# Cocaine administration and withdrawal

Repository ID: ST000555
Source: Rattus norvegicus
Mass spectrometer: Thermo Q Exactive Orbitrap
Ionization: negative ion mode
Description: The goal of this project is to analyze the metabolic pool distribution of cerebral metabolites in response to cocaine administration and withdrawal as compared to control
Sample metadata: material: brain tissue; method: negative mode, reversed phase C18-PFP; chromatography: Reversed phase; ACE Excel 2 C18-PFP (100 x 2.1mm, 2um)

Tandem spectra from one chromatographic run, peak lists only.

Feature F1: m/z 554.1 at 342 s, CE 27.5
311.3:36 336.4:35 339.4:69 407.2:999 433.3:33 463.5:33

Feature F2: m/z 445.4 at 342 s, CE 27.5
191.1:86 295.2:52 313.2:999 314.4:220 331.2:32 415.4:316 416.4:109 427.4:135 428.3:54

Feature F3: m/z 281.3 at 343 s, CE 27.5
97.2:43 110.7:34 127.1:48 162.0:53 169.0:84 182.9:34 208.2:50 222.2:66 223.3:40 224.0:65 236.7:156 237.3:86 238.2:75 244.8:77 245.5:40 248.1:160 249.1:125 250.4:104 251.1:74 253.3:294 260.2:111 262.2:559 263.2:999 264.4:241 265.3:77 266.0:94 267.1:34 281.3:831

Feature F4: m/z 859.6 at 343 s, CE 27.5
241.0:65 279.3:170 281.2:597 282.4:100 297.2:129 415.3:77 417.2:591 418.2:82 577.4:234 579.3:999 580.3:247 595.4:51 597.4:196 598.3:58 800.0:47

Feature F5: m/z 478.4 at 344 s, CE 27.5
281.3:999 282.2:101

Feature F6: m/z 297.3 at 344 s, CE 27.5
146.8:58 164.9:40 169.2:53 183.0:167 183.8:121 199.3:37 213.2:70 225.2:36 236.3:42 251.9:48 265.2:45 266.2:40 268.4:46 279.3:999 280.2:132 281.2:73 297.3:666

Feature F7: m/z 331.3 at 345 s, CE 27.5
313.2:999 314.3:241 331.3:49

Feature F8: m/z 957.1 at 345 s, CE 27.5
281.3:122 478.3:999

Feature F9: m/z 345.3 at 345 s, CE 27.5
313.2:999 314.2:216 331.3:61

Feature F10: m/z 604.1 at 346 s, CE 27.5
273.1:39 274.3:36 285.2:30 291.1:44 457.3:999 483.3:145 542.3:707

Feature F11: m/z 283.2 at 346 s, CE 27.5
83.1:54 97.1:31 108.9:41 135.0:127 155.2:52 159.2:103 161.0:65 169.1:52 173.2:66 174.1:405 175.2:52 179.1:34 187.1:257 189.0:82 199.1:204 200.1:76 203.1:52 240.2:31 253.2:32 254.2:58 263.2:61 265.1:999 266.1:193 269.3:31 281.1:37 283.3:177

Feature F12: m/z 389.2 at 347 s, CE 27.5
271.3:33 297.2:999 315.1:849

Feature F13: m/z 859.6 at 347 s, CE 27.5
241.0:57 279.3:178 280.3:30 281.2:556 282.4:93 297.1:133 415.2:103 417.2:667 418.2:100 435.3:44 577.4:229 579.3:999 580.3:232 597.2:206 598.3:66 799.7:37

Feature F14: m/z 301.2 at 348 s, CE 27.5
203.3:64 257.3:999 283.2:47

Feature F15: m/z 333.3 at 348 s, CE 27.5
314.3:999 315.3:236 316.3:36

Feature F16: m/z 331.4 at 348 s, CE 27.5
313.3:999 314.2:181 331.3:36

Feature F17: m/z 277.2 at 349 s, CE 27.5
179.1:62 233.1:999 259.2:246

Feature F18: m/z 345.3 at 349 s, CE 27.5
313.3:999 314.3:149 331.3:36

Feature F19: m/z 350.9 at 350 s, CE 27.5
233.3:999 259.2:219 277.2:914 321.1:35 330.4:36 335.3:574 336.2:473 337.2:73

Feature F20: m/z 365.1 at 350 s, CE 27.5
273.1:999 291.1:467

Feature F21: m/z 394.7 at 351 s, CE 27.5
277.2:139 281.1:150 309.4:293 319.4:552 320.2:170 323.5:156 325.2:149 335.2:220 337.6:172 338.3:999 340.1:186 349.7:204 350.7:129 351.4:372 352.4:147 353.4:256 363.0:453 365.8:439 366.5:205 367.5:180 371.3:182 374.3:205 375.3:166 376.4:345 377.5:532 379.6:172 391.4:168 394.3:751

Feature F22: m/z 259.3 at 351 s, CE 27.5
80.9:150 82.9:488 94.9:102 97.0:379 109.0:339 118.9:33 123.0:134 146.1:195 149.1:124 159.1:241 160.1:71 163.1:196 173.0:75 174.2:58 175.2:113 202.3:39 203.3:229 231.2:461 232.1:52 239.1:999 240.2:197 241.3:249 243.2:31 255.4:75 257.2:81 259.2:43

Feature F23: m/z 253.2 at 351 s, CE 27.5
149.2:21 165.0:17 179.2:18 194.1:36 209.1:55 209.9:20 221.5:25 225.0:52 234.3:33 235.3:550 236.2:33 253.3:999

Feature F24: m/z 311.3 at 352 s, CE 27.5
183.0:365 184.1:111 239.1:39 247.4:35 267.4:47 293.3:999 294.3:215 311.2:312

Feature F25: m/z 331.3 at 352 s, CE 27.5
313.3:999 314.4:236 331.3:49

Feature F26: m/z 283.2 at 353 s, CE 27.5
83.0:122 108.8:60 135.1:143 153.2:44 159.0:79 161.2:107 163.2:67 174.2:207 175.1:66 183.0:34 187.2:151 189.1:154 197.0:36 199.3:124 225.1:39 227.1:36 229.0:55 239.1:117 242.8:39 251.2:50 253.1:156 255.2:53 263.0:129 264.3:119 265.2:851 266.3:179 267.3:42 283.3:999

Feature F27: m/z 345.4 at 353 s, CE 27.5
313.3:999 314.3:161 331.3:39

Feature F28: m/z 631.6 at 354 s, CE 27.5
253.2:595 259.2:169 273.2:242 274.2:99 277.3:298 280.1:149 281.3:119 282.3:215 283.3:89 299.3:55 347.2:101 349.6:57 364.5:383 365.3:999 366.4:438 392.7:70 394.4:65 420.3:103 422.5:105 570.6:331 571.6:101 586.6:79 588.6:260 589.4:132 598.6:48 612.7:446 613.6:167 614.8:339

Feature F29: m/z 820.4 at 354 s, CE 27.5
672.8:36 673.5:263 687.6:33 699.5:999 700.5:128 743.6:184 757.6:121 758.5:456 775.3:43 802.2:32

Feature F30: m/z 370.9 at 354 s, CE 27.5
149.1:50 200.9:65 227.0:172 228.3:61 253.3:170 255.2:134 256.3:63 294.6:98 298.4:65 311.2:56 313.3:170 314.6:57 320.3:44 323.5:101 325.6:57 326.7:258 328.4:75 330.9:49 336.6:53 338.3:141 339.3:56 341.8:62 351.5:99 352.2:201 353.3:999 354.2:170 355.1:171 369.2:111

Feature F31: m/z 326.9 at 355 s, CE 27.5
164.7:43 183.1:209 184.1:162 185.0:267 191.0:45 203.3:39 229.2:109 242.1:79 253.4:50 262.2:62 265.0:84 268.9:76 271.3:155 281.4:267 283.1:676 283.7:51 291.1:141 294.3:180 295.3:76 296.3:61 297.2:64 298.6:77 299.3:56 307.3:210 308.1:51 309.3:999 310.4:59 311.3:207

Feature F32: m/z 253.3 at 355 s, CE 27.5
83.0:13 97.0:9 177.0:10 180.2:15 191.0:13 209.3:35 217.1:10 235.3:291 236.2:71 253.2:999

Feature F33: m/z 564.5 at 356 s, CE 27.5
207.2:112 209.2:49 235.1:101 293.3:68 310.3:180 311.4:280 312.3:54 321.4:106 336.3:428 337.3:86 338.4:356 339.4:449 340.5:57 352.3:98 364.5:699 365.5:150 380.4:149 381.5:31 516.5:139 517.7:56 532.5:369 533.5:136 534.6:999 535.6:356 546.6:75

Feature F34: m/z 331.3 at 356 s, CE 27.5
313.3:999 314.4:222 331.2:50

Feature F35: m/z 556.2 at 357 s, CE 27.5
409.3:999 435.2:36

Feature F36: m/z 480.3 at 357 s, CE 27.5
408.6:147 409.3:999 423.4:101 424.3:632 437.3:39

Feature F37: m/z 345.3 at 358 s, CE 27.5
313.3:999 314.3:242 331.3:53

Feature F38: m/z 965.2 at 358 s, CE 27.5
534.3:249 534.9:70 536.2:71 537.7:50 557.3:94 614.3:35 696.5:92 725.3:34 743.2:218 744.5:66 810.3:53 877.3:161 878.1:48 893.3:120 894.3:86 911.4:366 912.6:111 924.9:249 925.5:325 926.2:164 934.2:236 935.4:252 943.7:66 944.7:102 947.1:320 948.0:119 956.0:999 956.6:913

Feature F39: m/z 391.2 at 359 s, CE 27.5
299.1:999 317.2:410

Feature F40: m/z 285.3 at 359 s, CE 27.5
83.1:34 109.0:39 123.1:46 135.0:34 137.1:36 149.1:46 159.1:83 161.0:59 174.1:741 175.1:88 189.1:91 201.1:136 205.2:36 265.3:66 267.2:999 268.3:169 283.2:37

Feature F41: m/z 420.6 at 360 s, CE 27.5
303.3:518 313.3:342 327.4:649 329.2:409 344.1:199 345.3:889 346.3:299 347.2:155 348.8:259 353.4:163 362.9:168 363.6:172 365.3:308 375.4:157 376.8:444 377.4:307 378.5:904 381.4:220 382.9:144 387.3:999 388.3:447 389.4:329 392.5:403 393.4:231 401.3:858 402.1:144 403.3:688 405.3:296

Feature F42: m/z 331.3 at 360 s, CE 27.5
313.4:999 314.3:146 331.2:32

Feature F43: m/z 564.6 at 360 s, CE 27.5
181.2:43 207.1:99 235.3:76 293.3:58 310.4:178 311.4:197 312.5:42 321.3:97 336.3:373 337.4:89 338.4:378 339.4:529 340.4:80 352.3:77 364.4:756 365.5:183 380.5:182 381.5:45 516.6:137 517.7:64 532.5:353 533.7:198 534.6:999 535.6:352 546.7:44

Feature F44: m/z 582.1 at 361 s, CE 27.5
435.3:999 461.3:41

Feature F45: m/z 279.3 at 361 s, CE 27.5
259.2:43 261.2:999 262.4:171 279.2:42

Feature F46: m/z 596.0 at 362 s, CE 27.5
253.2:43 283.2:83 329.5:65 435.3:999 461.1:39 463.2:923 464.4:281 501.2:32 505.4:868 506.4:402 522.6:48 530.8:42 537.5:30 538.6:71 551.2:46 552.4:34 562.6:65 575.3:31 577.3:156 578.6:97 579.6:39 580.5:30

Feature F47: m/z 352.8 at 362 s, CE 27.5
157.0:33 168.9:34 178.9:44 183.9:61 209.1:34 250.2:69 272.2:46 277.1:33 278.2:53 279.2:62 292.7:32 295.0:526 300.2:31 309.3:152 310.3:93 311.2:55 320.9:73 322.3:83 323.4:427 324.4:64 325.4:272 326.3:51 335.2:470 336.2:999 337.3:875 338.3:224 347.3:256 352.4:585

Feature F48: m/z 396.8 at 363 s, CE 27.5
227.2:55 279.2:112 287.0:155 289.4:55 310.4:38 311.1:40 339.1:115 340.3:55 341.2:47 351.2:202 352.2:166 353.2:279 355.1:108 364.2:92 365.5:59 366.2:88 367.3:67 368.4:31 369.2:999 370.2:180 377.4:64 378.5:118 379.3:92

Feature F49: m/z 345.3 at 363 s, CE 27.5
313.3:999 314.3:131 331.3:34

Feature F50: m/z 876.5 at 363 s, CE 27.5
279.2:89 714.5:999 715.5:139 728.6:807 729.7:114 741.7:219 742.7:676 743.7:332 744.6:83 754.6:129 813.7:49

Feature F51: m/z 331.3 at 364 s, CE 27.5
313.3:999 314.3:230 331.3:46
